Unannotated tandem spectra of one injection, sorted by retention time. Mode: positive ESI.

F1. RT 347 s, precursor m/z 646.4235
89.063(243),323.259(3595),324.263(383),643.401(2111),644.012(459),644.403(740),646.421(10000)

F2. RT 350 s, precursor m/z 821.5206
323.258(1355),819.510(1882),821.523(10000)

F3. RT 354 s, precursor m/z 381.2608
171.062(4336),172.064(276),173.078(1097),174.082(159),381.261(10000)

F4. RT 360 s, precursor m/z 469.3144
127.036(124),129.053(70),149.133(72),171.062(759),173.079(506),185.155(171),215.090(479),217.107(120),259.115(2952),260.118(411),261.130(245),269.135(64),319.224(125),321.242(312),363.260(93),365.269(212),366.269(75),467.296(89),469.314(10000)

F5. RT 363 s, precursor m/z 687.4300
185.154(2258),323.257(4829),685.373(1406),687.434(10000)

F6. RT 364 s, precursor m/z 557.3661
259.118(163),303.143(955),497.348(198),555.353(2073),557.367(10000)

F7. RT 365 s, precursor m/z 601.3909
323.260(485),347.174(168),583.388(201),599.377(2839),601.391(10000)

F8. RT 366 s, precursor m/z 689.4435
323.253(351),687.427(2644),689.445(10000)

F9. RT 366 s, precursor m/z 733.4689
80.946(277),323.258(518),325.264(284),731.454(3994),733.472(10000)

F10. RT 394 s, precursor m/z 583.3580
133.084(695),147.115(347),307.260(1908),308.267(493),429.199(378),558.028(840),580.348(1316),580.845(643),583.355(10000)

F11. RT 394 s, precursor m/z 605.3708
133.085(469),161.130(325),177.115(297),307.264(1704),308.270(500),602.355(1109),602.856(448),603.355(374),603.406(273),605.369(10000)

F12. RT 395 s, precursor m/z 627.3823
81.069(354),101.059(243),121.101(267),133.087(919),147.117(471),177.111(288),307.263(2593),309.274(234),394.966(243),477.992(331),479.991(258),542.014(640),569.279(424),591.251(309),624.033(6528),624.373(1036),624.869(694),625.036(769),625.385(538),627.382(10000)

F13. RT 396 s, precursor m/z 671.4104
307.259(1071),308.263(415),668.401(684),668.900(1222),669.408(1005),671.408(10000)

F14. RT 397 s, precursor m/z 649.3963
133.086(475),307.260(872),646.383(688),646.895(745),647.390(612),649.394(10000)

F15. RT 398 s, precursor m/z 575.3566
85.102(777),89.059(1952),125.000(10000),133.087(1670),169.027(4175),177.112(1107),257.078(912),261.130(835),407.168(1368),573.345(990),575.354(3630)

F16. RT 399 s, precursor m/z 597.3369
80.949(441),133.084(441),367.113(536),368.126(480),411.138(1531),455.328(497),517.369(5239),518.380(1559),519.374(581),579.327(698),597.336(10000)

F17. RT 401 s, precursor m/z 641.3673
213.187(626),371.162(922),455.177(445),499.366(908),500.360(491),543.396(385),561.396(3818),562.400(1724),563.403(681),623.359(565),624.354(422),639.374(385),641.364(10000)

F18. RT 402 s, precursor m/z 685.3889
371.162(550),543.386(602),605.424(2656),606.435(925),667.375(854),685.390(10000)

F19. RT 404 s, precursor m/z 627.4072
227.203(472),417.978(582),457.996(629),479.998(566),542.009(1226),560.024(571),623.026(493),624.033(10000),625.032(2847),625.382(540),627.409(4744)

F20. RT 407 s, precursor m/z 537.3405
132.987(290),307.264(420),343.216(330),537.338(10000)

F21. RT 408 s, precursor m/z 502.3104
133.084(461),251.079(314),281.047(690),299.055(621),306.150(388),307.266(1111),485.319(319),499.303(633),499.803(706),502.309(10000)

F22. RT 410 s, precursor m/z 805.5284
308.267(80),803.512(89),805.528(10000)

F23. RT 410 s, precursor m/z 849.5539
307.262(129),308.268(65),309.270(51),847.534(88),849.554(10000)

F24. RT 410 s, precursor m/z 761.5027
307.266(57),308.266(58),761.502(10000)

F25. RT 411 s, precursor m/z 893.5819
761.500(468),891.564(643),893.581(10000)

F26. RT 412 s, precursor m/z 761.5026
757.462(228),759.477(649),761.502(10000)

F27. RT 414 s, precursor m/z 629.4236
227.201(1010),626.395(431),629.424(10000)

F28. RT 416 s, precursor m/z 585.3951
89.060(109),177.116(105),227.200(940),228.202(167),307.262(248),476.003(101),519.318(258),519.810(158),558.019(376),559.012(99),582.359(153),583.381(104),585.397(10000)

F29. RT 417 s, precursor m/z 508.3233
85.105(320),89.059(426),133.085(379),189.043(477),227.200(10000),228.205(1851),233.068(306),251.079(481),277.096(823),281.055(310),287.062(874),299.054(517),333.190(510),370.178(397),377.217(423),439.240(455),453.280(441),457.279(277),461.255(761),461.759(506),475.288(1581),475.791(1206),476.292(751),476.808(313),483.271(721)

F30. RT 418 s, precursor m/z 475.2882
89.062(168),109.101(101),133.086(391),174.071(155),175.081(92),177.113(142),183.075(125),196.085(139),218.098(196),227.201(4500),228.202(649),233.070(243),240.113(169),277.091(142),306.150(102),472.281(479),472.782(285),473.281(152),473.341(100),475.288(10000)

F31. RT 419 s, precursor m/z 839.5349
227.200(134),228.203(94),839.534(10000)

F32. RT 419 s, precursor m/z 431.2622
89.060(607),95.086(344),133.086(525),145.017(344),152.059(684),161.064(501),174.073(1121),189.044(537),196.086(1210),207.055(265),218.098(839),227.106(219),227.200(10000),228.203(1638),233.069(741),240.114(251),251.078(232),277.096(759),296.177(307),318.190(353),321.124(426),347.134(224),365.146(203),409.167(235),428.252(1116),428.753(1300),429.258(407),431.261(7397)

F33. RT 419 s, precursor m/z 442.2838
81.070(254),89.060(317),95.086(414),109.100(343),133.086(317),145.018(377),183.176(317),189.044(520),207.055(343),227.200(10000),228.203(1969),229.216(226),233.068(551),239.137(477),257.144(283),259.082(226),275.151(283),277.095(246),312.117(429),333.189(657),377.213(320)

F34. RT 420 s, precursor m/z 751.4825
227.201(66),751.482(10000)

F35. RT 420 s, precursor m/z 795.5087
227.200(121),228.204(68),663.432(135),795.508(10000)

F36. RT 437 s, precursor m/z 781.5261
140.066(137),779.454(185),781.530(10000)

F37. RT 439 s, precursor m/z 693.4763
693.343(60),693.476(10000)

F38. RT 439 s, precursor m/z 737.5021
133.086(219),737.503(10000)

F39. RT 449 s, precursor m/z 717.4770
717.476(10000)

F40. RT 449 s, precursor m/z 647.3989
325.278(296),533.125(135),644.001(113),644.405(109),645.413(765),647.400(10000)

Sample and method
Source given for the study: Marine Sediment
Acquired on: impact
Run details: extract: 50% methanol; method: C18 RP-UHPLC, positive mode, Bruker maXis Impact; material: marine reef sediment
Study: SEED Sediment Samples Dec 2018
